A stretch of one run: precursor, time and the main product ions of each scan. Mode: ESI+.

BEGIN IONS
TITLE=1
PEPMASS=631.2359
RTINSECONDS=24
136.940 109
138.940 71
284.970 88
286.971 107
292.873 66
299.138 528
300.948 93
315.095 148
352.949 87
368.928 87
448.983 96
453.181 62
466.949 206
512.205 88
513.213 286
531.212 60
532.813 107
631.237 999
END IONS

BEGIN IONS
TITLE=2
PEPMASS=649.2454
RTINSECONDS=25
136.939 79
220.936 39
283.108 68
299.138 289
300.948 55
301.114 99
320.910 55
331.129 49
387.105 38
445.168 41
469.108 63
484.926 86
513.210 95
531.222 109
550.958 65
551.195 78
631.227 108
649.245 999
END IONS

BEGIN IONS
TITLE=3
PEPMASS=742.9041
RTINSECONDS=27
136.935 136
218.936 119
218.942 178
284.974 395
300.949 398
316.919 404
398.919 132
464.939 286
480.932 350
496.900 148
546.950 194
562.834 157
562.921 384
562.945 98
578.901 398
644.926 168
644.956 210
742.904 999
END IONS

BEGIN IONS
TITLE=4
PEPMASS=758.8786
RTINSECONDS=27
136.937 446
184.072 121
218.941 352
234.914 243
300.949 489
316.918 833
382.944 194
398.923 337
414.905 384
480.924 668
496.894 648
562.928 424
578.901 999
594.857 404
600.862 97
660.902 612
660.955 153
758.880 906
END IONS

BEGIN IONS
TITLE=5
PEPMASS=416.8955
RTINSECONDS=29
136.935 124
136.942 121
160.898 247
176.877 999
218.950 52
220.944 316
236.884 164
276.828 118
318.920 443
318.939 63
334.914 65
334.931 130
356.857 401
375.144 137
END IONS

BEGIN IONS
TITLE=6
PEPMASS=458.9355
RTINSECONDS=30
136.943 179
136.979 23
160.905 75
278.964 132
294.930 204
360.977 169
376.932 999
458.935 85
END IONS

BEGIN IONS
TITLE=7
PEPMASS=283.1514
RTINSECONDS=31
59.063 13
71.049 14
114.962 433
171.021 83
181.098 23
181.987 34
213.128 93
227.079 19
227.094 26
229.189 13
283.153 999
END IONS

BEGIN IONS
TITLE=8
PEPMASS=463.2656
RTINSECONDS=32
88.077 68
292.216 18
293.187 25
302.183 31
317.103 14
342.015 15
376.259 647
403.170 13
446.125 41
463.263 999
END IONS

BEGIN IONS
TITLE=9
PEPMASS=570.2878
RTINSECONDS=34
116.967 144
134.979 22
195.036 993
371.232 20
376.275 26
553.429 30
570.286 999
END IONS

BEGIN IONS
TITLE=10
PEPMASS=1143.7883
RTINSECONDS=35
376.259 560
393.286 999
751.511 294
768.537 777
1143.785 167
END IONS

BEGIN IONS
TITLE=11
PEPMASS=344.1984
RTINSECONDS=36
59.063 999
85.031 35
98.986 30
115.058 62
135.045 72
143.048 47
152.062 51
171.044 37
174.993 44
201.055 421
215.030 50
233.035 65
251.051 35
286.141 884
327.007 53
327.076 871
327.204 52
344.200 643
END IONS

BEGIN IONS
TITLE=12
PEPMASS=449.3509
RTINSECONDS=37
59.064 25
74.098 153
105.069 10
145.095 12
195.033 25
209.131 10
268.129 16
275.175 49
302.183 49
376.260 433
388.210 14
393.075 32
393.089 55
414.280 15
431.247 20
432.315 46
449.346 999
END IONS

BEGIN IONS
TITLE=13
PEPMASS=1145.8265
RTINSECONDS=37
376.259 707
377.262 577
378.265 164
393.285 999
394.289 936
395.291 268
751.506 72
752.512 260
753.515 245
768.536 211
769.539 806
770.540 952
END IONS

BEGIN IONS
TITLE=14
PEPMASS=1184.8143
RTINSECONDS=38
434.312 999
809.559 322
1184.813 126
END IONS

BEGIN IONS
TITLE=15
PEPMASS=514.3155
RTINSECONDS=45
83.085 7
100.115 128
119.087 54
135.085 8
415.214 108
454.163 21
479.284 11
479.343 11
514.318 999
END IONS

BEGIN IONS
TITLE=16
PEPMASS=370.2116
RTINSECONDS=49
59.063 953
83.050 40
85.029 406
112.075 63
141.068 85
169.066 220
197.062 89
199.078 76
209.191 56
227.070 419
257.052 38
311.221 198
312.159 943
313.122 73
314.123 346
335.259 109
353.271 37
370.212 999
END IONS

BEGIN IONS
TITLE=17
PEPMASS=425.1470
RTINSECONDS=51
59.070 52
425.150 999
END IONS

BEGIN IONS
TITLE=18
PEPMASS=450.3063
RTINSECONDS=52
59.063 128
261.999 36
308.196 20
338.023 77
338.042 21
392.248 55
392.257 77
393.084 155
394.088 180
394.111 33
409.166 121
409.188 68
415.319 114
433.155 164
433.188 93
433.304 35
433.336 35
450.303 999
END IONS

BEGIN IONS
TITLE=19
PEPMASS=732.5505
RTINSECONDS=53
59.052 46
117.090 20
175.132 63
184.063 9
233.173 94
349.257 38
672.211 18
715.521 299
715.567 18
732.549 999
END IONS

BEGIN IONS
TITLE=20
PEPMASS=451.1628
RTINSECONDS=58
147.022 19
165.029 29
175.014 79
181.025 21
214.952 17
231.079 41
275.064 69
313.117 41
321.026 18
331.128 344
339.046 29
377.089 114
387.196 205
390.969 110
395.102 399
408.978 24
433.151 172
451.164 999
END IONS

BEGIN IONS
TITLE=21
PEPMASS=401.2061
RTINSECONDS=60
59.063 999
178.000 29
289.074 23
296.956 56
300.152 21
356.174 197
401.203 976
END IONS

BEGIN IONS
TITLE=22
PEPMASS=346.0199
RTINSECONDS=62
59.063 39
115.122 75
140.998 50
141.107 36
142.981 21
172.986 47
196.046 17
198.020 34
214.050 39
240.033 142
242.008 37
258.039 19
284.017 104
284.029 25
286.207 30
302.029 235
328.007 33
346.019 999
END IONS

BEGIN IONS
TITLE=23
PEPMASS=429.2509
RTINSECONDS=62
59.065 999
268.260 764
341.016 862
END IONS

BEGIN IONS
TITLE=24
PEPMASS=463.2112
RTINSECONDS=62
59.062 306
195.033 50
446.116 37
463.211 999
END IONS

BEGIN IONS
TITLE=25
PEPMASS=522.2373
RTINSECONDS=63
195.034 27
260.989 77
337.026 148
393.086 524
449.150 999
505.207 47
505.231 121
522.237 168
END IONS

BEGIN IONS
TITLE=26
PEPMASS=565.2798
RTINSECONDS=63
59.064 64
146.985 8
195.036 62
329.004 15
371.052 125
427.331 14
444.962 14
449.146 43
451.176 14
461.026 15
461.319 15
505.232 15
505.313 141
506.232 102
509.206 39
509.228 26
523.313 10
565.281 999
END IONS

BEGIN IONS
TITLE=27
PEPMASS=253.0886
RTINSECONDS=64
59.062 327
114.953 38
116.968 659
134.979 50
152.988 32
195.036 999
253.090 97
END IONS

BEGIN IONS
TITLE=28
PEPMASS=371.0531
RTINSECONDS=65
59.063 801
71.089 47
114.954 36
116.967 132
118.981 24
137.100 26
175.014 313
195.034 429
232.981 135
259.068 54
268.263 999
293.999 57
311.011 33
311.191 78
315.126 177
315.139 377
355.065 21
371.054 719
END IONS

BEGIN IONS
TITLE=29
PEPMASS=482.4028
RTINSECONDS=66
89.061 102
133.086 96
177.109 87
184.078 60
195.045 65
279.229 118
283.174 643
331.268 77
401.332 66
411.327 289
419.341 58
423.142 74
426.133 123
429.340 521
447.348 639
465.356 487
465.384 167
482.402 999
END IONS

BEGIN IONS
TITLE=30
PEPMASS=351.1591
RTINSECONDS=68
59.062 21
148.884 53
149.023 53
165.068 28
193.063 703
221.095 73
232.983 123
233.058 154
233.097 50
235.070 25
249.052 43
259.076 169
277.086 999
277.108 32
293.001 37
293.102 28
295.093 99
351.156 315
END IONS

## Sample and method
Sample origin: Homo sapiens
Sample: material: fasted plasma; method: positive mode QTOF; clinical group: healthy control
Data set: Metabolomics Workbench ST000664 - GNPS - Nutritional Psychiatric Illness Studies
